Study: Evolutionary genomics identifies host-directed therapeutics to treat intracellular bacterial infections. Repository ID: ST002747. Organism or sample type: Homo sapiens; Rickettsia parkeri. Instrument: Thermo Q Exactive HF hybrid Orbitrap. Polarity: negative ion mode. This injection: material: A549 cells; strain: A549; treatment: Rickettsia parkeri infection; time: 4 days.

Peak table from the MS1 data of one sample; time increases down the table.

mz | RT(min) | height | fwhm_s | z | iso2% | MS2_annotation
872.6854 | 7.87 | 1.6e7 | 6 | - | - | C49H94NO11-
826.6782 | 7.88 | 1.4e7 | 5 | 1 | 16 |
940.6682 | 7.88 | 1.9e6 | 4 | 1 | - |
886.7011 | 7.89 | 4.6e7 | 6 | 1 | 17 | C50H96NO11-
889.6741 | 7.89 | 2.6e7 | 4 | 1 | 20 |
862.6565 | 7.89 | 7.1e6 | 5 | 1 | 43 |
968.7039 | 7.89 | 3.3e6 | 5 | 1 | 21 |
681.5688 | 7.95 | 2.3e6 | 6 | 1 | - |
725.6063 | 7.96 | 8.4e6 | 5 | 1 | 12 |
698.5870 | 7.96 | 2.7e6 | 6 | 1 | 38 |
451.4523 | 7.98 | 6.1e6 | 6 | 1 | 6 |
730.6480 | 7.99 | 1.8e6 | 6 | 1 | - |
710.6137 | 8.00 | 2.2e7 | 6 | 1 | - |
682.5929 | 8.00 | 1.1e7 | 6 | - | - |
896.7218 | 8.00 | 3.4e6 | 6 | 1 | 18 |
689.6213 | 8.01 | 1.1e7 | 5 | 1 | 10 |
826.6349 | 8.01 | 1.0e7 | 7 | 1 | 15 | PE 42:2, C47H90NO8P [M-H]-
722.6319 | 8.01 | 3.4e6 | 5 | 1 | 17 |
709.6113 | 8.02 | 4.5e7 | 6 | - | - |
706.6368 | 8.02 | 4.0e7 | 5 | 1 | 13 | C44H84NO5-
692.6209 | 8.02 | 2.4e7 | 5 | 1 | 16 | C43H82NO5-
794.4097 | 8.02 | 6.0e6 | 4 | 1 | 11 |
707.5881 | 8.02 | 2.3e6 | 8 | 1 | - |
797.3842 | 8.03 | 1.2e7 | 6 | 1 | - |
646.6148 | 8.03 | 4.9e6 | 5 | 1 | - | C42H80NO3-
875.7242 | 8.03 | 4.0e6 | 6 | 1 | 17 |
800.6190 | 8.03 | 7.3e6 | 6 | 1 | 17 | PE 40:1, C45H88NO8P [M-H]-
876.6501 | 8.03 | 2.1e6 | 5 | 1 | 21 |
870.7058 | 8.04 | 3.0e7 | 5 | 1 | 17 | C50H96NO10-
856.6901 | 8.04 | 1.4e7 | 4 | 1 | 15 | C49H94NO10-
680.6210 | 8.04 | 1.1e7 | 5 | 1 | 12 | C42H82NO5-
666.6054 | 8.04 | 6.4e6 | 5 | 1 | 14 |
810.6819 | 8.04 | 3.1e6 | 5 | 1 | 19 |
861.7084 | 8.04 | 3.0e6 | 5 | - | - | SM 42:0;O2, C47H97N2O6P [M+HCOO]-
656.5767 | 8.04 | 2.8e6 | 6 | 1 | 38 |
663.6067 | 8.04 | 2.5e6 | 7 | 1 | - |
853.6911 | 8.04 | 2.4e6 | 4 | 1 | 19 |
696.6154 | 8.04 | 1.8e6 | 5 | - | - |
683.5956 | 8.05 | 1.6e7 | 7 | 1 | 14 |
873.6771 | 8.05 | 8.1e6 | 6 | 1 | 17 |
850.6344 | 8.05 | 6.5e6 | 6 | 1 | 29 | PE 44:4, C49H90NO8P [M-H]-
846.6611 | 8.05 | 3.5e6 | 6 | 1 | 43 |
650.6103 | 8.05 | 3.0e6 | 6 | 1 | 11 |
780.3937 | 8.05 | 2.5e6 | 4 | 1 | - |
952.7074 | 8.05 | 2.1e6 | 5 | 1 | - |
686.5863 | 8.06 | 1.9e6 | 6 | 1 | 35 |
713.6058 | 8.06 | 5.6e6 | 6 | 1 | 13 |
690.6428 | 8.07 | 3.2e6 | 5 | 1 | - |
676.6261 | 8.07 | 2.8e6 | 6 | 1 | 15 |
732.6539 | 8.11 | 2.1e6 | 7 | 1 | - |
735.6271 | 8.11 | 4.5e6 | 6 | 1 | 13 |
887.7266 | 8.13 | 4.2e6 | 6 | 1 | 19 |
873.7118 | 8.14 | 3.1e6 | 5 | 1 | - |
748.4039 | 8.17 | 1.9e7 | 5 | 1 | 10 |
900.7156 | 8.19 | 3.6e6 | 6 | 1 | 17 | C49H95NO9 [M+CH3COO]-
888.7079 | 8.22 | 2.2e6 | 8 | 1 | 14 | C50H99NO9P-
711.6242 | 8.25 | 2.6e6 | 7 | 1 | 9 |
709.6115 | 8.29 | 1.2e7 | 5 | 1 | - |
692.6209 | 8.29 | 2.5e6 | 6 | 1 | - |
810.6401 | 8.29 | 1.9e6 | 7 | 1 | 19 |
706.6370 | 8.30 | 4.8e6 | 6 | 1 | - | C44H84NO5-
784.6242 | 8.30 | 4.3e6 | 6 | 1 | 21 | C45H88NO7P [M-H]-
682.5925 | 8.30 | 2.5e6 | 5 | 1 | 34 |
1343.9024 | 8.31 | 6.2e6 | 7 | 1 | 38 |
723.6277 | 8.31 | 3.4e6 | 6 | 1 | - |
753.6377 | 8.34 | 1.9e6 | 8 | 1 | - |
727.6221 | 8.37 | 3.0e7 | 6 | 1 | 14 |
710.6321 | 8.37 | 8.6e6 | 5 | 1 | 14 | C43H84NO6-
680.6211 | 8.37 | 3.3e6 | 5 | 1 | - |
916.7023 | 8.37 | 2.2e6 | 12 | - | - | PC 42:1, C50H98NO8P [M+HCOO]-
884.7217 | 8.37 | 1.9e6 | 6 | 1 | 17 |
724.6481 | 8.37 | 1.7e7 | 5 | 1 | 15 | C42H83NO4 [M+CH3COO]-
697.6114 | 8.37 | 8.2e6 | 6 | 1 | 11 |
694.6368 | 8.37 | 5.4e6 | 5 | 1 | 12 | C43H84NO5-
930.7192 | 8.37 | 3.2e6 | 12 | 1 | 18 | PC 42:1, C50H98NO8P [M+CH3COO]-
700.6028 | 8.38 | 1.0e7 | 6 | 1 | 37 |
664.6259 | 8.38 | 1.0e7 | 5 | 1 | 13 | C42H83NO4 [M-H]-
748.6583 | 8.38 | 3.1e6 | 5 | 1 | - |
824.6097 | 8.38 | 2.0e6 | 6 | 1 | - |
1369.9176 | 8.39 | 4.4e6 | 7 | 1 | 42 |
670.5925 | 8.39 | 2.0e6 | 6 | 1 | 32 |
778.6203 | 8.39 | 1.8e6 | 5 | 1 | 16 |
956.7342 | 8.43 | 4.7e6 | 7 | 1 | 22 | PC 44:2, C52H100NO8P [M+CH3COO]-
942.7187 | 8.43 | 3.3e6 | 7 | 1 | 21 | PC 44:2, C52H100NO8P [M+HCOO]-
887.7255 | 8.43 | 3.0e6 | 6 | 1 | 17 |
901.7406 | 8.44 | 4.1e6 | 6 | 1 | - |
723.6274 | 8.48 | 2.0e6 | 5 | 1 | - |
914.7330 | 8.48 | 3.3e6 | 5 | 1 | 10 |
1395.9337 | 8.48 | 3.1e6 | 8 | 1 | 37 |
917.7062 | 8.50 | 2.8e6 | 5 | 1 | 18 |
854.6663 | 8.57 | 3.9e6 | 6 | 1 | - | PE 44:2, C49H94NO8P [M-H]-
737.6430 | 8.61 | 1.2e7 | 5 | 1 | 12 |
828.6507 | 8.61 | 9.3e6 | 6 | - | - | PE 42:1, C47H92NO8P [M-H]-
710.6241 | 8.61 | 3.3e6 | 4 | - | - |
734.6685 | 8.63 | 6.8e6 | 5 | 1 | 13 | C46H88NO5-
829.6540 | 8.63 | 5.1e6 | 6 | 1 | 7 |
720.6523 | 8.63 | 4.2e6 | 5 | 1 | 18 |
825.4159 | 8.64 | 5.9e6 | 5 | 1 | 13 |
666.6420 | 8.64 | 2.1e6 | 5 | 1 | 11 |
711.6270 | 8.65 | 3.8e7 | 5 | 1 | 11 |
898.7373 | 8.65 | 2.3e6 | 5 | 1 | 18 |
684.6080 | 8.66 | 1.1e7 | 5 | 1 | 38 |
1345.9181 | 8.68 | 9.0e6 | 6 | 1 | 39 |
708.6525 | 8.69 | 4.1e7 | 5 | 1 | 12 | C44H86NO5-
694.6365 | 8.69 | 2.6e7 | 5 | 1 | 14 | C43H84NO5-
648.6305 | 8.69 | 4.8e6 | 5 | 1 | - |
691.6371 | 8.69 | 9.7e6 | 5 | - | - |
479.4834 | 8.69 | 3.5e6 | 6 | 1 | - |
675.6421 | 8.70 | 2.4e6 | 7 | 1 | 13 |
678.6416 | 8.71 | 7.2e6 | 7 | 1 | 12 |
685.4644 | 8.72 | 1.9e6 | 7 | 2 | - |
1371.9335 | 8.73 | 4.1e7 | 7 | 1 | 39 |
692.6576 | 8.73 | 8.1e6 | 5 | 1 | - |
1393.9148 | 8.73 | 4.4e6 | 7 | 1 | - |
1421.9455 | 8.73 | 2.6e6 | 12 | 1 | - |
776.4353 | 8.79 | 6.4e6 | 5 | 1 | 12 |
1397.9488 | 8.81 | 2.8e7 | 7 | 1 | 40 |
1419.9310 | 8.81 | 3.7e6 | 7 | 1 | - |
1423.9656 | 8.88 | 1.1e7 | 7 | 1 | 42 |
713.6429 | 8.89 | 1.8e6 | 5 | - | - |
1445.9469 | 8.90 | 2.1e6 | 7 | 1 | - |
1385.9493 | 8.91 | 5.6e6 | 7 | 1 | 38 |
1449.9781 | 8.97 | 3.2e6 | 20 | 1 | - |
725.6428 | 8.98 | 7.6e6 | 6 | 1 | 14 |
722.6684 | 8.98 | 3.6e6 | 5 | 1 | 14 | C45H88NO5-
755.6533 | 8.98 | 2.4e6 | 5 | 1 | 17 |
708.6525 | 8.98 | 2.1e6 | 6 | 1 | - |
698.6236 | 8.98 | 1.8e6 | 5 | 1 | 35 |
1411.9660 | 9.00 | 2.9e6 | 7 | 1 | 42 |
958.7498 | 9.04 | 2.1e6 | 6 | 1 | 23 | PC 44:1, C52H102NO8P [M+CH3COO]-
1395.9305 | 9.05 | 1.8e6 | 6 | 1 | - |
1373.9492 | 9.07 | 1.8e7 | 6 | 1 | 40 |
1421.9464 | 9.10 | 6.1e6 | 9 | 1 | - |
1399.9642 | 9.11 | 8.6e7 | 8 | 1 | 41 |
699.4793 | 9.12 | 4.2e6 | 6 | 2 | - |
491.3596 | 9.14 | 3.6e6 | 20 | 1 | - |
1425.9805 | 9.17 | 4.4e7 | 7 | 1 | 41 |
856.6813 | 9.17 | 2.2e6 | 6 | 1 | - |
712.4875 | 9.17 | 1.8e6 | 7 | 2 | - |
1447.9618 | 9.19 | 4.1e6 | 8 | 1 | - |
680.6572 | 9.23 | 7.4e6 | 5 | 1 | 12 |
694.6730 | 9.23 | 1.1e7 | 5 | 1 | 14 |
677.6577 | 9.24 | 3.0e6 | 5 | 1 | - |
697.6478 | 9.24 | 2.5e6 | 5 | 1 | 13 |
1451.9966 | 9.25 | 1.4e7 | 7 | 1 | 46 |
736.6839 | 9.27 | 3.7e6 | 5 | 1 | 14 | C46H90NO5-
722.6678 | 9.27 | 2.3e6 | 5 | 1 | 16 |
1387.9652 | 9.27 | 2.3e6 | 7 | 1 | 43 |
1473.9780 | 9.27 | 2.0e6 | 7 | 1 | 63 |
739.6585 | 9.28 | 4.6e6 | 5 | 1 | 13 |
1413.9816 | 9.30 | 1.0e7 | 7 | 1 | 41 |
1478.0119 | 9.34 | 2.4e6 | 8 | 1 | - |
1439.9974 | 9.35 | 3.1e6 | 7 | 1 | - |
1375.9642 | 9.42 | 3.8e6 | 6 | 1 | 36 |
1423.9627 | 9.42 | 2.4e6 | 7 | 1 | - |
1401.9798 | 9.44 | 2.1e7 | 7 | 1 | 40 |
1427.9961 | 9.47 | 8.0e7 | 8 | 1 | 42 |
1449.9769 | 9.47 | 6.2e6 | 9 | 1 | - |
713.4952 | 9.47 | 3.7e6 | 6 | 2 | - |
1454.0108 | 9.54 | 2.2e7 | 7 | 1 | 44 |
1475.9923 | 9.57 | 2.7e6 | 8 | 1 | - |
1480.0270 | 9.62 | 3.9e6 | 8 | 1 | 46 |
1442.0122 | 9.67 | 5.7e6 | 7 | 1 | 41 |
1425.9785 | 9.75 | 1.8e6 | 6 | 1 | - |
1403.9960 | 9.78 | 8.5e6 | 7 | 1 | 41 |
1430.0123 | 9.79 | 1.1e7 | 7 | 1 | 42 |
1456.0280 | 9.83 | 2.5e7 | 7 | 1 | 45 |
1478.0093 | 9.83 | 4.2e6 | 8 | 1 | - |
293.1760 | 11.18 | 5.6e6 | 11 | 1 | 2 |
377.2730 | 11.18 | 1.0e7 | 116 | 1 | 3 |
391.2888 | 12.03 | 2.4e7 | 120 | 1 | 2 |
505.3756 | 12.04 | 8.9e6 | 121 | 1 | - |
283.2642 | 12.11 | 1.1e7 | 51 | 1 | 3 |
1058.8985 | 12.11 | 1.9e6 | 3 | 1 | 26 |
463.3284 | 12.12 | 4.7e6 | 103 | 1 | - |
473.4001 | 12.16 | 6.2e6 | 54 | - | - |
1073.8459 | 12.16 | 2.4e6 | 12 | - | - |
1074.8484 | 12.18 | 2.1e6 | 12 | 1 | - |
255.2329 | 12.21 | 9.3e6 | 51 | 1 | - |
529.4630 | 12.21 | 8.8e6 | 47 | - | - |
253.2172 | 12.21 | 3.7e6 | 329 | 1 | - |
281.2486 | 12.21 | 9.0e6 | 149 | 1 | - |
474.4035 | 12.21 | 2.2e6 | 54 | - | - |
1116.8963 | 12.22 | 3.5e6 | 11 | 1 | 22 |
1115.8938 | 12.25 | 3.9e6 | 11 | - | - |
530.4664 | 12.31 | 3.7e6 | 47 | - | - |
325.1843 | 12.49 | 7.4e6 | 39 | - | - |
433.3355 | 12.50 | 4.4e6 | 43 | - | - |
311.1687 | 12.54 | 8.2e6 | 37 | - | - | C17H27O3S-
339.1998 | 12.54 | 4.2e6 | 37 | - | - |
265.1480 | 12.54 | 2.7e6 | 41 | - | - |
297.1529 | 12.55 | 2.7e6 | 37 | - | - | C16H25O3S-
287.9944 | 12.63 | 2.8e6 | 31 | 1 | 2 |
373.0109 | 12.75 | 2.8e6 | 2 | 1 | - |
358.9954 | 12.75 | 1.8e6 | 1 | 1 | - |
455.0144 | 12.75 | 1.8e6 | 1 | 1 | - |
